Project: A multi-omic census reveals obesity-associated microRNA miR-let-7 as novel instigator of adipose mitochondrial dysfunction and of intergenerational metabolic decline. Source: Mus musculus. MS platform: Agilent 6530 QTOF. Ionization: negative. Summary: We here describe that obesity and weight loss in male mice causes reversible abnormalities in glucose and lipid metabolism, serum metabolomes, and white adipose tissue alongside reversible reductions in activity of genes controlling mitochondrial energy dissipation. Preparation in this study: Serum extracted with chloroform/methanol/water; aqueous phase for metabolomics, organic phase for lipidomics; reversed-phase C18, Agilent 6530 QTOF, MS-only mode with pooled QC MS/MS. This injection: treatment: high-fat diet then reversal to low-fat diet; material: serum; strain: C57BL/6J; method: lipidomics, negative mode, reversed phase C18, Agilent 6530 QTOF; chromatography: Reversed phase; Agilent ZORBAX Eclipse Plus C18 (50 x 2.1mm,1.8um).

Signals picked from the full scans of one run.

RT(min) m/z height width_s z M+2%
3.12 325.186 1.2e3 10 - -
3.12 378.100 1.1e3 14 - -
3.12 456.997 1.1e3 10 - -
3.12 469.030 3.5e3 8 - -
3.12 239.097 2.2e3 10 - -
3.12 423.151 1.4e3 3 - -
3.13 620.452 2.6e3 5 - -
3.13 763.537 1.5e3 4 - -
3.13 388.029 1.2e3 13 - -
3.13 737.504 1.1e3 8 - -
3.14 545.016 2.5e3 7 - -
3.14 759.495 1.7e3 4 1 -
3.14 138.021 1.5e3 6 - -
3.14 101.935 1.3e3 6 - -
3.14 373.011 1.2e3 6 - -
3.14 835.524 1.2e3 8 - -
3.14 209.003 1.2e3 5 - -
3.14 709.020 1.2e3 5 - -
3.15 389.290 2.2e3 28 - -
3.15 627.018 1.7e3 6 - -
3.15 291.009 1.7e3 37 - -
3.15 397.229 1.6e3 27 - -
3.15 171.097 1.2e3 12 - -
3.15 233.031 1.2e3 10 - -
3.15 203.028 1.1e3 2 - -
3.15 620.999 1.1e3 6 - -
3.16 551.034 1.7e3 7 - -
3.16 223.141 1.6e3 7 - -
3.17 576.430 2.5e3 7 1 -
3.17 575.255 1.5e3 4 - -
3.17 849.253 1.5e3 3 - -
3.17 293.247 1.5e3 3 - -
3.17 493.255 3.1e3 5 1 -
3.17 776.546 2.8e3 5 1 -
3.17 723.473 2.0e3 7 1 -
3.17 443.251 1.3e3 2 - -
3.18 715.484 3.2e3 5 1 -
3.18 767.250 1.9e3 10 - -
3.18 797.493 1.1e3 3 - -
3.19 558.421 1.2e3 8 - -
